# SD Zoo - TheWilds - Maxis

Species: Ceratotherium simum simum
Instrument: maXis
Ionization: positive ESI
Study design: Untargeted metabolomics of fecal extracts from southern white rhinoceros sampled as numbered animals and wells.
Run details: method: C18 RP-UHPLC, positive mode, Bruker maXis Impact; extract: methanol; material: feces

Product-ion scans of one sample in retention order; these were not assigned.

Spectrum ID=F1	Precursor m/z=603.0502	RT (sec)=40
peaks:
433.0267 [176]
415.0186 [276]
401.0056 [87]
397.0117 [62]
281.0178 [195]
264.0099 [81]
263.0075 [999]
244.9966 [591]
237.0300 [147]
226.9869 [347]
219.0190 [289]
205.0057 [43]
202.0105 [66]
201.0081 [426]
191.0221 [49]
182.9972 [223]
173.0147 [81]
155.0024 [50]

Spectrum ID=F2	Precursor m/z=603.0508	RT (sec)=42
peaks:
433.0267 [156]
415.0199 [222]
413.1565 [38]
401.0049 [64]
371.0293 [103]
313.0251 [36]
281.0172 [156]
264.0135 [65]
263.0080 [999]
246.0006 [56]
244.9963 [418]
237.0301 [168]
226.9866 [366]
219.0177 [381]
201.0076 [269]
182.9977 [330]
173.0128 [59]
155.0027 [56]

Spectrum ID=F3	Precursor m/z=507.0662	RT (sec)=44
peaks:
320.0354 [153]
319.0335 [861]
293.0566 [114]
281.0193 [153]
279.0400 [133]
275.0444 [235]
263.0086 [567]
261.0288 [300]
244.9992 [332]
243.0169 [166]
237.0280 [196]
226.9858 [415]
219.0193 [248]
201.0073 [278]
182.9970 [186]
167.0231 [260]
149.0126 [376]
131.0030 [999]

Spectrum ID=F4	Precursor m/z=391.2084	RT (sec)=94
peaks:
357.2001 [84]
355.1872 [134]
309.1818 [137]
307.1642 [105]
248.1482 [64]
242.1028 [115]
231.1426 [115]
230.1385 [999]
216.1270 [224]
212.1283 [210]
209.0803 [105]
198.1115 [176]
194.1172 [106]
187.0101 [62]
170.0865 [86]
164.1077 [86]
150.0919 [95]
121.0664 [97]

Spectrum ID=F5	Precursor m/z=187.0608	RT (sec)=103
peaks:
162.0558 [999]
156.9756 [61]
144.0454 [288]
142.9847 [48]
129.0416 [47]
116.0510 [233]
115.0583 [40]
89.0393 [92]

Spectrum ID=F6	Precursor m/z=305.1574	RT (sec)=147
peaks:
305.1568 [999]
303.1301 [20]
237.0074 [17]
223.0384 [16]
217.0979 [22]
201.0602 [14]
167.0229 [18]
163.0392 [44]
158.0603 [90]
157.0760 [47]
145.0290 [22]
139.0663 [17]
138.0607 [23]
137.0604 [159]
130.0649 [26]
123.0801 [15]
122.0374 [41]
117.0350 [18]

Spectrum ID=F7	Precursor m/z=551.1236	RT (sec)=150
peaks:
430.0799 [41]
429.0676 [125]
419.2050 [30]
418.1999 [149]
411.0598 [137]
393.0517 [48]
387.0587 [28]
377.0870 [53]
282.1796 [40]
273.0309 [58]
249.0259 [29]
237.0079 [32]
231.0191 [49]
194.0817 [115]
164.0425 [137]
163.0398 [999]
145.0292 [64]
135.0446 [42]

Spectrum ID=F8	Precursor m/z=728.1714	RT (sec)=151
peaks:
585.1127 [25]
429.0719 [18]
411.0595 [20]
379.0896 [13]
378.0890 [134]
377.0850 [999]
374.0774 [31]
359.0738 [23]
355.1035 [30]
215.0519 [39]
197.0413 [13]
164.0433 [41]
163.0397 [384]
145.0301 [11]

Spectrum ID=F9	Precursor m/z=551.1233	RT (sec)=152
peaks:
429.0754 [85]
419.2046 [137]
418.1984 [429]
411.0584 [69]
393.0461 [40]
387.0559 [44]
377.0854 [65]
282.1826 [75]
273.0332 [61]
237.0069 [37]
231.0188 [39]
208.0958 [60]
194.0808 [347]
164.0433 [109]
163.0390 [999]
145.0288 [135]
137.0243 [50]
135.0465 [74]

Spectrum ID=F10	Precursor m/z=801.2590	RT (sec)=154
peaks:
801.2598 [999]
799.2661 [60]
784.2496 [68]
783.2522 [193]
773.2629 [86]
765.2361 [79]
714.2241 [51]
630.1854 [86]
629.1735 [239]
611.1650 [82]
542.1415 [123]
455.1134 [113]
420.1157 [39]
399.0885 [55]
398.0865 [222]
395.1357 [38]
370.0971 [91]
163.0407 [52]

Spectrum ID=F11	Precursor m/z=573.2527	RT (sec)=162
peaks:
573.2512 [999]
571.2370 [108]
571.1646 [58]
411.2000 [46]
393.1850 [54]
329.1731 [34]
327.0808 [37]
297.1382 [43]
267.1226 [83]
258.0845 [37]
248.1196 [43]
238.0704 [50]
208.0635 [59]
177.0582 [71]
163.0372 [35]
162.0198 [42]
147.0450 [44]
119.0502 [34]

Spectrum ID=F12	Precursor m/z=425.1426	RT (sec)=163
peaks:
425.1421 [999]
389.1718 [58]
341.1485 [46]
327.0611 [42]
322.1690 [39]
293.1101 [52]
269.0411 [69]
264.1209 [105]
245.0905 [39]
237.0990 [40]
219.0189 [97]
192.0659 [41]
189.0075 [40]
177.0549 [53]
161.0596 [41]
145.0296 [57]
127.0401 [53]
121.0655 [72]

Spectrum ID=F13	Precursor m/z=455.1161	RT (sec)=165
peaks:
455.1156 [999]
437.1052 [17]
396.0971 [31]
395.0957 [132]
394.1212 [19]
393.1138 [118]
353.0857 [35]
331.0860 [13]
330.0892 [52]
329.0847 [270]
311.0747 [90]
269.0636 [29]
267.0826 [62]
219.0183 [20]
185.0425 [38]
163.0393 [27]
149.0222 [127]
127.0412 [30]

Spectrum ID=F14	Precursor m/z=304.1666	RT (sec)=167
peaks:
304.1656 [999]
258.1595 [74]
228.1631 [109]
217.0964 [84]
199.0872 [712]
188.0698 [79]
182.0613 [76]
175.1075 [63]
173.0947 [210]
171.0909 [585]
157.0774 [111]
156.0796 [146]
154.0660 [96]
145.0837 [84]
144.0823 [838]
132.0777 [64]
130.0655 [310]
100.0793 [71]

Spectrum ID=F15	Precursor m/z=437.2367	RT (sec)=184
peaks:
437.2364 [999]
379.0418 [11]
357.1826 [11]
287.0583 [11]
278.1790 [22]
239.1264 [11]
230.1416 [10]
211.0930 [10]
178.0714 [13]
177.0524 [12]
173.0708 [10]
164.1082 [21]
158.9960 [12]
151.1103 [10]
147.0452 [11]
145.0542 [9]
120.0798 [12]
111.0829 [13]

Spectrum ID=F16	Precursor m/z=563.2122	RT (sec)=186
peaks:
561.1669 [120]
511.1229 [108]
499.1244 [93]
463.1091 [93]
427.1019 [298]
410.0950 [103]
409.0936 [350]
391.0777 [208]
385.1580 [142]
383.1496 [240]
379.0830 [247]
349.0699 [97]
337.0713 [120]
325.0690 [131]
231.1016 [236]
217.0861 [310]
177.0542 [98]
167.0711 [999]

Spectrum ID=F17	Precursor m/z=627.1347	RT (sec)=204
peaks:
624.0352 [264]
609.1273 [123]
591.1138 [187]
573.1025 [206]
543.0909 [106]
532.0985 [91]
531.0920 [428]
517.1118 [133]
508.0966 [244]
507.0927 [670]
479.1150 [133]
478.0818 [228]
477.0819 [999]
353.0665 [253]
318.0684 [175]
317.0652 [749]
287.0540 [155]
163.0400 [212]

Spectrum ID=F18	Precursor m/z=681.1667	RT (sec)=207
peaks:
433.1099 [50]
332.0873 [38]
331.0821 [292]
319.1291 [63]
317.0682 [14]
301.1171 [45]
289.0602 [21]
288.0594 [161]
287.0552 [999]
231.0508 [26]
177.0568 [17]
163.0406 [14]
147.0328 [14]
145.0499 [67]
127.0397 [109]
109.0286 [29]
99.0452 [27]
97.0297 [33]

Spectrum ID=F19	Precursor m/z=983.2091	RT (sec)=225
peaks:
509.1202 [35]
508.1161 [181]
508.0645 [12]
507.1141 [702]
479.1091 [33]
478.1052 [121]
477.1023 [468]
333.0866 [26]
332.0856 [171]
331.0816 [999]
317.0619 [11]
303.0806 [10]
302.0757 [119]
301.0710 [570]
287.0588 [14]
177.0557 [10]
163.0393 [11]

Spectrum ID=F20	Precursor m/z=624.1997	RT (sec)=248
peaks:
622.0284 [699]
558.0162 [20]
540.0063 [75]
477.9912 [30]
477.1401 [23]
475.9937 [15]
455.9890 [17]
415.9737 [11]
413.9786 [10]
393.9710 [14]
317.0935 [34]
316.0904 [184]
315.0868 [999]
301.0688 [12]
300.0638 [68]
287.0560 [26]

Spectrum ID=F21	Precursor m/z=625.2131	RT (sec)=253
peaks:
623.0321 [254]
622.0290 [999]
558.0157 [36]
541.0073 [25]
540.0071 [144]
477.9880 [49]
475.9931 [36]
455.9874 [24]
415.9726 [22]
413.9792 [26]
393.9726 [28]
351.9595 [17]
331.9535 [14]
329.9594 [13]
316.0906 [15]
315.0871 [103]
177.0554 [43]
151.0763 [30]

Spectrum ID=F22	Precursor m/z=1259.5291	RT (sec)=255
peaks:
1259.5293 [942]
1083.4912 [127]
953.4780 [119]
791.4242 [223]
615.3895 [230]
598.3843 [128]
597.3757 [320]
566.1779 [209]
565.1735 [654]
471.3485 [171]
454.3385 [253]
453.3376 [999]
435.3266 [590]
407.3315 [149]
307.0997 [112]
205.1599 [115]
201.1656 [112]
145.0508 [441]

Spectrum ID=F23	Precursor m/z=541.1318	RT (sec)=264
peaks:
541.1308 [999]
539.3522 [44]
539.2867 [168]
498.1472 [197]
497.1420 [727]
471.0976 [64]
456.1380 [56]
455.1305 [367]
331.0816 [102]
294.0824 [42]
293.0790 [203]
271.0976 [72]
271.0444 [92]
269.0831 [57]
227.0528 [52]
138.0643 [50]
137.0591 [209]
123.0432 [63]

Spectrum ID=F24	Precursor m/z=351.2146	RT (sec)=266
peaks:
351.2129 [270]
349.1999 [195]
349.1189 [955]
334.0952 [227]
333.0879 [999]
331.1109 [56]
319.0745 [106]
306.0972 [58]
305.0923 [143]
293.1351 [57]
213.0653 [54]
187.1120 [49]
145.1019 [45]
137.0622 [51]
131.0868 [46]
123.0804 [47]
109.0655 [40]
105.0704 [47]

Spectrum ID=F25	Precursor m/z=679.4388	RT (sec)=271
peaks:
457.3311 [43]
440.3260 [13]
439.3202 [25]
411.3292 [18]
395.3302 [14]
393.3151 [18]
367.1773 [17]
353.2229 [39]
353.1720 [20]
352.2177 [229]
351.2146 [999]
350.2049 [20]
349.1977 [103]
333.2025 [13]
331.0825 [20]
205.1603 [12]
203.1796 [26]
189.1654 [14]

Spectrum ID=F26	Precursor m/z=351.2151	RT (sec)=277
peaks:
351.2144 [585]
349.1984 [170]
339.0476 [125]
338.0429 [999]
337.0365 [64]
310.0498 [412]
282.0535 [91]
208.0382 [79]
191.0333 [97]
189.0196 [66]
179.0348 [651]
178.0280 [432]
177.0173 [62]
165.0188 [160]
164.0480 [70]
164.0120 [68]
151.0422 [79]
146.0372 [160]

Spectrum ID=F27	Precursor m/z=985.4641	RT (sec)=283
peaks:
641.3299 [70]
501.3217 [147]
484.3148 [359]
483.3110 [999]
467.3035 [53]
466.3036 [229]
465.3005 [692]
453.3029 [96]
425.2690 [118]
421.3150 [50]
289.1441 [89]
277.1470 [57]
189.1649 [55]
163.0609 [77]
159.0298 [69]
147.0651 [76]
141.0182 [116]
129.0560 [100]

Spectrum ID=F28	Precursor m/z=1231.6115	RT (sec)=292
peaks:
923.4958 [72]
618.4089 [71]
617.4077 [165]
600.3934 [63]
599.3954 [143]
581.3854 [87]
567.4031 [109]
442.3745 [90]
441.3727 [144]
424.3668 [294]
423.3624 [999]
406.3558 [98]
405.3533 [251]
307.1019 [111]
217.1957 [157]
203.1785 [81]
147.0649 [69]
145.0503 [844]

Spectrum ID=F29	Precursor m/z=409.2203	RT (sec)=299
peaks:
409.2195 [999]
407.2405 [611]
367.1797 [72]
363.2950 [67]
351.1793 [79]
349.1968 [98]
293.1375 [70]
285.0981 [76]
254.1095 [71]
237.1129 [125]
223.0959 [85]
171.1164 [90]
147.1179 [73]
135.0716 [72]
121.0664 [97]
118.0892 [124]
111.0866 [63]
101.0597 [135]

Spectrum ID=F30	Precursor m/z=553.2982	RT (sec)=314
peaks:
553.2983 [999]
551.3207 [53]
551.2753 [58]
519.2751 [38]
483.2263 [46]
365.1808 [40]
351.1756 [37]
317.0530 [38]
305.1724 [36]
267.1215 [37]
251.0958 [59]
237.1115 [64]
207.0999 [48]
187.1127 [34]
182.0867 [39]
177.0528 [40]
163.0727 [46]
161.1324 [37]

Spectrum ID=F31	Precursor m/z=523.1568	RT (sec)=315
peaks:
521.2836 [34]
351.1793 [28]
335.1839 [117]
308.1515 [30]
291.0836 [114]
277.1420 [29]
275.0815 [31]
274.0770 [100]
273.0739 [999]
271.1154 [44]
258.0508 [51]
251.0923 [61]
237.1105 [44]
235.1313 [32]
133.1024 [27]
121.1012 [29]
107.0862 [47]
93.0699 [39]

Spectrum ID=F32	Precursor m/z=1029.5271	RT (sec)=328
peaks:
600.3992 [95]
599.3926 [159]
442.3777 [225]
441.3727 [856]
424.3662 [280]
423.3622 [999]
405.3495 [122]
247.2081 [100]
233.0668 [542]
221.1951 [105]
217.1972 [199]
203.1803 [121]
189.1634 [121]
163.1508 [104]
159.0289 [103]
141.0187 [172]
129.0564 [430]
111.0445 [105]

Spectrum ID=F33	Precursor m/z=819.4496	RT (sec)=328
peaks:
819.4453 [999]
817.4260 [50]
423.3642 [35]
415.2069 [42]
362.0819 [36]
361.0746 [221]
333.2011 [41]
331.0822 [49]
281.1317 [34]
237.1095 [43]
235.0924 [32]
223.0987 [34]
209.0798 [48]
193.0843 [32]
189.1690 [32]
187.0720 [39]
161.1359 [46]
137.0593 [40]

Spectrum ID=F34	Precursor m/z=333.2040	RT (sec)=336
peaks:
333.2033 [999]
331.1900 [100]
331.0812 [72]
251.1229 [37]
203.0618 [48]
201.0563 [56]
165.0557 [83]
151.0752 [42]
149.0616 [46]
149.0098 [36]
147.0850 [44]
137.0905 [38]
133.1026 [59]
131.0862 [38]
129.0323 [43]
109.1022 [41]
95.0870 [50]
81.0731 [118]

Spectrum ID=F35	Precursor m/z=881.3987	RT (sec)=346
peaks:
469.2010 [39]
468.1987 [285]
467.1943 [999]
439.2008 [30]
438.1980 [146]
437.1939 [556]
407.1712 [17]

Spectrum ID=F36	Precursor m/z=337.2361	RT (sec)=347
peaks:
337.2345 [999]
335.2158 [317]
335.1511 [62]
261.1117 [44]
223.0927 [45]
221.1229 [47]
190.0505 [43]
170.1217 [45]
153.0227 [54]
139.0097 [58]
137.0624 [43]
127.0414 [42]
119.0874 [72]
109.1012 [43]
107.0878 [47]

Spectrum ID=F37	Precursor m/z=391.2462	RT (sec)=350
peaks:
391.2442 [999]
389.2319 [122]
389.1920 [65]
358.1940 [55]
351.1874 [89]
336.1914 [54]
335.2161 [55]
287.1176 [55]
269.1062 [98]
266.1364 [71]
163.0794 [63]
153.0059 [61]
137.0926 [58]
132.0647 [72]
123.0841 [112]
121.1041 [55]
109.0667 [66]
96.0895 [55]

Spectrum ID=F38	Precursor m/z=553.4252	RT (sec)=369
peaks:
553.4249 [999]
535.4167 [126]
355.2642 [89]
277.2173 [97]
213.1632 [87]
185.1319 [107]
173.1324 [130]
171.1170 [107]
159.1178 [115]
157.1012 [118]
147.1178 [102]
145.1019 [131]
135.1183 [85]
133.1024 [103]
131.0872 [97]
119.0872 [95]
107.0865 [104]
95.0865 [82]

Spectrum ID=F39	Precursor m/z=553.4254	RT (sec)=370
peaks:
553.4239 [999]
535.4136 [189]
369.2802 [136]
341.2485 [112]
327.2327 [101]
213.1642 [100]
199.1499 [110]
185.1329 [160]
183.1177 [100]
173.1336 [170]
171.1173 [152]
159.1176 [213]
157.1014 [161]
145.1014 [184]
133.1018 [151]
131.0864 [129]
119.0861 [142]
95.0866 [108]

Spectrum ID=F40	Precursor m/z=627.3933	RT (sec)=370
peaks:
625.3291 [17]
624.0342 [31]
369.1948 [57]
353.1862 [27]
352.1882 [143]
351.1848 [663]
337.2354 [13]
337.1687 [23]
335.2202 [57]
335.1781 [38]
334.1790 [174]
333.1744 [999]
317.2106 [24]
317.1723 [19]
316.1686 [83]
315.1634 [316]
181.0848 [17]
123.0402 [13]

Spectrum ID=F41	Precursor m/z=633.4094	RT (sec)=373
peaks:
355.1776 [52]
351.1853 [30]
341.1942 [31]
341.1560 [25]
340.2535 [24]
340.1950 [163]
339.2511 [137]
339.1915 [999]
339.1426 [46]
337.2348 [86]
337.1688 [69]
336.2214 [30]
335.2237 [25]
333.1773 [31]
321.1810 [49]
319.1552 [22]
317.2092 [52]
269.1098 [22]

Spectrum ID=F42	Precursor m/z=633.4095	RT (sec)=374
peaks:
631.3545 [64]
355.1777 [97]
343.1791 [37]
341.1593 [54]
340.1953 [261]
339.2485 [104]
339.1912 [999]
337.2339 [108]
337.1694 [140]
335.1814 [48]
334.1912 [37]
333.1741 [59]
321.1802 [88]
318.2116 [36]
317.2077 [92]
295.1495 [35]
197.0787 [62]
181.0850 [33]

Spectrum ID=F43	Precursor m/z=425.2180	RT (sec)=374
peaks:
425.2159 [92]
423.2012 [65]
351.1857 [472]
334.1801 [120]
333.1746 [999]
317.1730 [46]
316.1656 [59]
315.1617 [285]
279.1210 [46]
277.1422 [67]
237.1103 [147]
223.0936 [96]
209.0605 [46]
181.0856 [99]
179.0699 [62]
169.0961 [47]
121.1020 [52]
107.0835 [54]

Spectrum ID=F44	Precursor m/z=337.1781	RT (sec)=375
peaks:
337.1761 [999]
335.2214 [84]
335.1841 [69]
293.1892 [48]
277.1407 [45]
179.0682 [33]
161.1348 [36]
149.0167 [41]
123.0810 [29]
109.1002 [45]
81.0717 [32]

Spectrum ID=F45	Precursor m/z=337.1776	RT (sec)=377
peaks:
337.1767 [999]
335.2159 [131]
335.1854 [43]
335.1510 [47]
293.1851 [41]
279.1665 [36]
277.1435 [52]
259.0874 [37]
221.1524 [40]
193.1187 [43]
191.0666 [48]
181.0833 [40]
147.1161 [59]
123.0770 [46]
121.1006 [40]

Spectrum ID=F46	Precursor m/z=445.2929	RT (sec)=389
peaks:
445.2938 [417]
443.2361 [25]
345.2723 [28]
344.2651 [296]
343.2610 [999]
251.1249 [40]
237.1121 [25]
223.1010 [30]
221.1151 [78]
211.0963 [24]
195.0984 [26]
179.0768 [26]
125.0196 [29]
123.1188 [28]
123.0433 [27]
107.0854 [26]
97.0658 [27]
95.0864 [26]

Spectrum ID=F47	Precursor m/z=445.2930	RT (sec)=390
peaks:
443.2749 [90]
383.2937 [71]
345.2712 [71]
344.2684 [203]
343.2611 [999]
283.1142 [59]
239.1281 [44]
237.1127 [75]
235.1361 [48]
223.0970 [54]
221.1163 [78]
205.1575 [51]
197.0805 [47]
153.0507 [49]
123.0427 [80]
113.0630 [75]
95.0881 [61]
93.0731 [49]

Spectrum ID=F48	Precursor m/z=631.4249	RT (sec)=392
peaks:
629.3928 [39]
595.4003 [37]
357.1956 [32]
354.2029 [107]
353.2006 [852]
347.2247 [31]
337.1969 [28]
337.1666 [37]
336.1915 [167]
335.1893 [999]
329.1579 [29]
319.2211 [35]
318.1857 [57]
317.1784 [358]
311.1430 [33]
237.1123 [28]
195.1002 [37]
181.0835 [34]

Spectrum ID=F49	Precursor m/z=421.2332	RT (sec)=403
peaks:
421.2323 [999]
419.2780 [32]
419.1846 [333]
387.2466 [43]
370.1995 [33]
369.1942 [210]
352.1908 [44]
351.1854 [226]
333.1736 [38]
322.1488 [85]
321.1437 [651]
243.0880 [34]
237.1101 [85]
221.0553 [301]
203.0453 [102]
146.9824 [470]
123.0407 [49]
109.0713 [31]

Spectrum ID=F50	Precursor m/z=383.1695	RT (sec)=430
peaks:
381.1866 [400]
373.2209 [715]
357.2318 [759]
339.2245 [999]
311.1413 [488]
295.1516 [679]
255.1196 [475]
237.1055 [870]
235.1329 [391]
209.0792 [564]
195.0981 [870]
183.0642 [475]
145.0995 [391]
137.0589 [746]
123.0416 [462]
121.0648 [568]
119.0848 [613]
105.0706 [400]

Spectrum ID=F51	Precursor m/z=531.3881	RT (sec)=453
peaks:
531.3838 [999]
529.3862 [136]
529.2647 [41]
335.1836 [35]
329.1571 [52]
269.1310 [51]
251.1310 [40]
237.1085 [36]
223.0940 [36]
209.0806 [54]
207.1021 [42]
197.0826 [35]
195.0986 [56]
179.1069 [38]
179.0689 [85]
139.0743 [36]
137.0591 [68]
123.0422 [85]

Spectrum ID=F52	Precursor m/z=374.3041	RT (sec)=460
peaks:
374.3052 [999]
169.0873 [67]
109.0669 [52]

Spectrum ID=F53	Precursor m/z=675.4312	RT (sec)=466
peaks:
675.4290 [999]
673.4265 [24]
647.4360 [24]
604.3759 [52]
603.3743 [128]
562.3505 [37]
491.3114 [18]
490.2983 [41]
409.2203 [21]
377.2110 [17]
367.1756 [19]
349.2105 [28]
295.1494 [33]
277.1339 [19]
253.1041 [18]
222.1125 [40]
197.0774 [22]
137.0675 [23]

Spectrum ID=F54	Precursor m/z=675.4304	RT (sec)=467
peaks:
675.4269 [999]
673.3504 [66]
603.3704 [125]
589.3484 [52]
548.3185 [50]
490.2939 [73]
476.2719 [68]
376.3185 [57]
367.1743 [74]
341.1554 [85]
329.1466 [50]
313.1583 [52]
310.1376 [52]
283.1161 [53]
237.1100 [128]
211.0934 [69]
181.0849 [74]
151.1134 [53]

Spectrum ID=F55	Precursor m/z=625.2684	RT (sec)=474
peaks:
625.2677 [254]
623.0334 [250]
622.0296 [999]
607.2542 [45]
581.2743 [23]
566.2468 [40]
565.2456 [89]
558.0203 [38]
540.0053 [115]
539.2676 [56]
538.2583 [146]
521.2595 [44]
477.9901 [55]
475.9971 [28]
466.2372 [38]
465.2296 [28]
455.9916 [37]
393.9711 [34]

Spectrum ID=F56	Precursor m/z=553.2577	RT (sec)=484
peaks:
553.2556 [999]
551.3605 [115]
551.2748 [92]
514.3627 [62]
419.1842 [67]
323.1449 [55]
311.1464 [106]
309.1287 [62]
251.1256 [163]
237.1079 [202]
235.1010 [64]
209.0773 [72]
197.0774 [62]
193.0832 [64]
181.0835 [82]
177.0904 [78]
137.0556 [85]
123.0421 [153]

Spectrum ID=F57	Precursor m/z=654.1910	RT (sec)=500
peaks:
654.1924 [30]
598.1782 [28]
597.1690 [162]
596.1686 [445]
596.0788 [19]
595.1711 [462]
594.1693 [999]
537.1732 [33]
523.1462 [30]
522.1467 [39]
521.1398 [43]
496.1510 [60]
495.1581 [51]
494.1546 [108]
367.1756 [29]
311.1481 [21]
209.0804 [22]
137.0574 [19]

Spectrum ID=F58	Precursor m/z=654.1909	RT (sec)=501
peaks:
598.1765 [32]
597.1674 [160]
596.1688 [473]
595.1719 [383]
594.1697 [999]
537.1782 [27]
522.1412 [58]
521.1424 [54]
496.1536 [55]
495.1582 [28]
494.1512 [122]
295.1503 [33]
237.1106 [25]
205.0819 [25]
195.0990 [38]
193.0863 [28]
181.0826 [33]
179.0732 [22]

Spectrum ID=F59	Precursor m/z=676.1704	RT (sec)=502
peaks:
676.1639 [78]
646.1561 [74]
644.1443 [112]
616.1541 [84]
603.1561 [169]
602.1538 [581]
601.1589 [485]
600.1556 [999]
351.1826 [81]
296.1623 [76]
295.1176 [81]
265.1129 [85]
255.1245 [83]
237.1107 [158]
195.1022 [92]
181.0830 [123]
137.0573 [75]
123.0425 [97]

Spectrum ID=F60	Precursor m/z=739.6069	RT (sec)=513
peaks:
737.3785 [56]
475.2094 [55]
393.1889 [57]
383.2062 [58]
382.3012 [162]
381.2992 [999]
381.1852 [82]
325.1668 [71]
323.1436 [77]
295.1490 [62]
267.1146 [60]
237.1106 [100]
211.0989 [64]
209.0834 [54]
193.0781 [86]
181.0822 [100]
137.0566 [75]
123.0416 [159]

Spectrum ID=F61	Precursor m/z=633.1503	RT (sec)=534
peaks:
633.1506 [999]
631.4959 [59]
365.1962 [45]
329.2383 [57]
329.1536 [58]
323.1460 [49]
311.1508 [56]
295.1547 [100]
239.1264 [48]
237.1116 [62]
226.9540 [45]
209.0785 [50]
197.0816 [108]
195.0996 [87]
193.0824 [72]
181.0850 [54]
137.0603 [84]
123.0415 [109]

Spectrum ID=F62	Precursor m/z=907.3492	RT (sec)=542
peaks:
907.3498 [999]
510.2667 [19]
482.2478 [19]
473.2398 [19]
441.2014 [19]
401.1831 [24]
311.1492 [25]
279.1169 [24]
251.1261 [21]
250.1133 [19]
226.9507 [30]
209.0809 [26]
207.1016 [28]
195.1004 [27]
193.0800 [19]
191.0670 [18]
177.0983 [19]
123.0437 [22]

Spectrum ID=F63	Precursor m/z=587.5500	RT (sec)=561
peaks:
587.5482 [999]
339.1734 [45]
311.1533 [50]
295.1527 [53]
279.1194 [48]
271.1168 [63]
267.1182 [59]
255.1201 [64]
237.1103 [125]
221.1175 [47]
209.0807 [56]
200.9516 [55]
197.0805 [111]
181.0862 [128]
179.0664 [49]
165.0511 [51]
137.0597 [70]
123.0426 [236]

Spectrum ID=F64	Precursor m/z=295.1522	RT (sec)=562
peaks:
293.1343 [98]
238.1131 [107]
237.1097 [971]
236.0998 [49]
235.1292 [104]
235.0940 [294]
223.0956 [61]
221.1178 [54]
195.0975 [154]
191.1074 [44]
183.0627 [45]
181.0799 [48]
180.0729 [66]
179.0686 [999]
137.0594 [92]
123.0793 [44]
123.0419 [155]
90.9770 [71]

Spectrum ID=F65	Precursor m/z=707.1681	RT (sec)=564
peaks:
707.1666 [999]
405.2194 [32]
399.1994 [47]
367.1705 [40]
357.0696 [40]
351.1797 [37]
319.2201 [30]
295.1539 [51]
295.1182 [44]
237.1084 [48]
235.1252 [35]
209.0788 [44]
197.0785 [40]
195.0985 [40]
181.0860 [34]
179.0672 [49]
137.0580 [99]
123.0423 [47]

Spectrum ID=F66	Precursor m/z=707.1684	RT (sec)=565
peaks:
707.1675 [999]
403.1983 [61]
369.1888 [56]
367.1697 [106]
365.1937 [67]
355.0737 [49]
295.1514 [99]
237.1103 [118]
226.9537 [71]
211.1023 [57]
209.0794 [66]
195.0996 [86]
193.0858 [124]
181.0813 [88]
179.0677 [78]
137.0582 [111]
125.0237 [61]
123.0428 [111]

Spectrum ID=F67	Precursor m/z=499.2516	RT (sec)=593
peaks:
499.2522 [232]
497.2675 [240]
369.1883 [254]
309.1677 [433]
295.1509 [502]
293.1361 [219]
267.1204 [288]
251.1262 [382]
237.1111 [999]
223.0968 [267]
209.0801 [331]
197.0792 [309]
195.1007 [518]
193.0859 [302]
181.0842 [671]
179.0680 [461]
177.0893 [227]
123.0424 [843]

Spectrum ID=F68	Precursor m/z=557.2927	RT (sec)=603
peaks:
557.2881 [272]
555.2863 [256]
311.1478 [335]
295.1509 [659]
267.1219 [267]
255.1203 [229]
251.1245 [240]
237.1090 [999]
235.1295 [240]
211.0961 [243]
209.0815 [295]
197.0780 [438]
195.0982 [426]
193.0833 [330]
181.0827 [564]
137.0582 [276]
123.0415 [742]
90.9794 [226]

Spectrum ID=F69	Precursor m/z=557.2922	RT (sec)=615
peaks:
557.2974 [251]
555.2841 [334]
311.1476 [318]
295.1525 [624]
293.1352 [245]
255.1218 [233]
251.1268 [295]
237.1108 [999]
235.1325 [399]
223.0972 [303]
209.0804 [416]
197.0801 [302]
195.0981 [495]
193.0830 [359]
181.0847 [636]
179.0675 [276]
137.0600 [227]
123.0425 [952]

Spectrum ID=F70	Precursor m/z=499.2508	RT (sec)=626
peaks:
499.2506 [237]
369.1869 [259]
311.1483 [344]
309.1686 [275]
295.1515 [719]
293.1353 [227]
251.1251 [242]
237.1099 [999]
235.1294 [312]
197.0771 [231]
195.0987 [458]
193.0837 [319]
181.0841 [509]
179.1035 [282]
179.0681 [402]
158.9658 [224]
137.0573 [400]
123.0421 [974]

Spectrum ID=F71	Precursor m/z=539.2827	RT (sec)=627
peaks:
539.2870 [308]
537.2632 [315]
353.1936 [233]
351.1792 [227]
295.1510 [608]
293.1377 [348]
279.1212 [197]
251.1255 [386]
237.1097 [999]
235.1310 [264]
223.0933 [218]
209.0787 [221]
195.1002 [469]
193.0842 [413]
181.0827 [551]
179.0685 [233]
137.0576 [375]
123.0426 [521]

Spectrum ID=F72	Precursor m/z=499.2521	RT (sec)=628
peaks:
499.2490 [278]
497.2732 [240]
311.1481 [422]
309.1697 [339]
295.1521 [499]
267.1222 [252]
251.1253 [297]
237.1093 [999]
235.1290 [351]
223.0939 [279]
209.0779 [317]
195.1008 [528]
193.0845 [391]
181.0836 [526]
179.0681 [408]
137.0582 [387]
123.0426 [920]
90.9782 [264]

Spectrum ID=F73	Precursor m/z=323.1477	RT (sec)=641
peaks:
323.1465 [999]
321.1718 [239]
321.1325 [99]
267.1224 [435]
265.1057 [506]
263.1647 [92]
247.0950 [103]
237.1109 [381]
235.1297 [302]
219.0989 [194]
209.0801 [146]
207.1391 [92]
193.0852 [209]
191.0694 [124]
184.8906 [109]
179.0685 [200]
177.0884 [166]
123.0431 [107]

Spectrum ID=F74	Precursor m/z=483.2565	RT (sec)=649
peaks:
483.2594 [267]
481.2408 [245]
351.1793 [212]
311.1512 [193]
295.1526 [484]
251.1246 [225]
238.1121 [186]
237.1117 [999]
235.1320 [220]
223.0965 [203]
209.0798 [194]
195.1000 [537]
193.0847 [336]
181.0848 [393]
179.0680 [508]
177.0901 [187]
137.0585 [285]
123.0423 [565]
